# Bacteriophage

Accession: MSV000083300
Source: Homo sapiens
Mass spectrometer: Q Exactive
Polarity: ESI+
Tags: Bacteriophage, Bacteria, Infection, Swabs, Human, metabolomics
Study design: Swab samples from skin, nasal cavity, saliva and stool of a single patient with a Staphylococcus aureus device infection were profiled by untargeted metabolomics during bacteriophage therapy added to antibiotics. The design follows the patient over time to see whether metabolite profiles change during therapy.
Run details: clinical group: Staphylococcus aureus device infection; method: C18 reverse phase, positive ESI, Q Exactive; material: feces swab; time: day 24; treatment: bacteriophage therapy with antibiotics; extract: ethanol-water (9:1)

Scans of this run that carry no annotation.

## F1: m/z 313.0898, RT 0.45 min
m/e  Rel. Int.
70.0657  5
78.8759  3
81.0339  4
153.1612  4
173.0123  4
176.7867  4
191.0264  4
194.0176  4
295.1680  5
303.8060  4
313.0889  100

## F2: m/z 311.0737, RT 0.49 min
m/e  Rel. Int.
66.9364  3
70.0656  8
84.0810  4
145.1745  4
149.0214  4
169.1719  3
185.0429  5
189.0079  5
200.0159  3
265.1277  4
293.1165  3
311.0742  100

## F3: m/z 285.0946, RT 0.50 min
m/e  Rel. Int.
70.0656  11
84.0811  6
128.0911  5
139.0507  6
159.9695  9
249.1259  6
249.1604  17
267.1369  10
267.1702  13
285.0945  100

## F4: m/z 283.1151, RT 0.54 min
m/e  Rel. Int.
70.0656  14
74.9481  5
79.0289  4
79.0500  6
84.0807  8
112.0870  10
154.0866  7
155.1865  5
202.0384  16
237.1228  6
260.0435  6
265.1056  9
265.1544  12
283.1163  100

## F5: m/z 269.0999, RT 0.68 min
m/e  Rel. Int.
55.0181  5
75.0246  6
109.0654  6
118.9549  6
125.0599  7
174.8599  5
191.0343  14
200.1619  6
269.1000  100

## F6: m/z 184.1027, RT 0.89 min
m/e  Rel. Int.
56.9654  10
84.9599  7
87.0442  10
128.1073  8
166.0498  17
184.1030  100

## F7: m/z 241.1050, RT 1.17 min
m/e  Rel. Int.
84.0806  9
84.9595  7
107.8462  6
110.9184  6
113.9743  6
125.0098  6
125.0601  6
185.0642  7
223.0950  17
223.1466  8
241.1046  100

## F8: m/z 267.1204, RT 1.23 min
m/e  Rel. Int.
103.0445  24
182.0578  84
210.0538  100
250.0919  24

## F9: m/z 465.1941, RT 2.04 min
m/e  Rel. Int.
51.9490  5
66.0216  4
78.0818  5
95.9187  4
107.0492  6
257.0978  6
287.8887  5
405.1725  7
447.1849  11
465.1945  100

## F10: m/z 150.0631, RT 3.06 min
m/e  Rel. Int.
96.0522  2
105.0333  22
106.0366  76
150.0627  100

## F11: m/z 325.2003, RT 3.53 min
m/e  Rel. Int.
70.0656  11
81.0702  14
83.0493  13
91.0543  12
95.0857  15
99.0806  9
105.0702  10
109.1013  12
119.0852  10
121.1017  13
123.0807  15
125.0963  16
135.0807  10
137.0964  10
289.1790  21
307.1905  18
310.0935  9
325.1995  100

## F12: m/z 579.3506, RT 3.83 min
m/e  Rel. Int.
81.0700  7
89.0598  8
111.0426  6
129.0707  7
143.0856  6
263.1270  7
279.1574  8
306.6894  6
335.1830  10
363.2127  10
369.1961  11
437.2491  19
463.2682  21
521.3058  18
531.9338  7
579.3517  100

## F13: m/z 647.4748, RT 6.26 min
m/e  Rel. Int.
61.8965  6
66.0803  6
87.9555  6
95.0859  10
100.0757  18
119.0091  6
158.1093  7
164.0911  6
218.2176  7
291.7363  7
451.3030  7
471.9444  8
505.3334  8
539.1458  8
640.1262  7
647.4744  100

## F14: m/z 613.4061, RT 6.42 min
m/e  Rel. Int.
57.0705  8
67.0548  5
71.0861  7
81.0701  9
83.0858  5
87.0446  5
89.0599  12
95.0857  10
107.0862  5
109.1011  7
121.1021  4
133.0854  5
297.0247  8
305.3295  5
315.0342  5
406.1582  4
548.9391  4
613.4137  100

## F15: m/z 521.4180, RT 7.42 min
m/e  Rel. Int.
57.0704  6
81.0703  8
90.0362  5
105.8989  5
120.1052  5
133.1008  7
164.1712  5
174.0041  6
191.1063  6
220.1560  6
241.2082  6
286.1450  6
321.2405  15
374.9585  6
433.3289  9
521.4102  100

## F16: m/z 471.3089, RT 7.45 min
m/e  Rel. Int.
82.9257  4
133.1007  5
215.1048  100
338.9016  5

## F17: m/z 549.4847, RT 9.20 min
m/e  Rel. Int.
91.9008  5
264.2685  32
265.2734  28
448.4369  6
549.4862  100
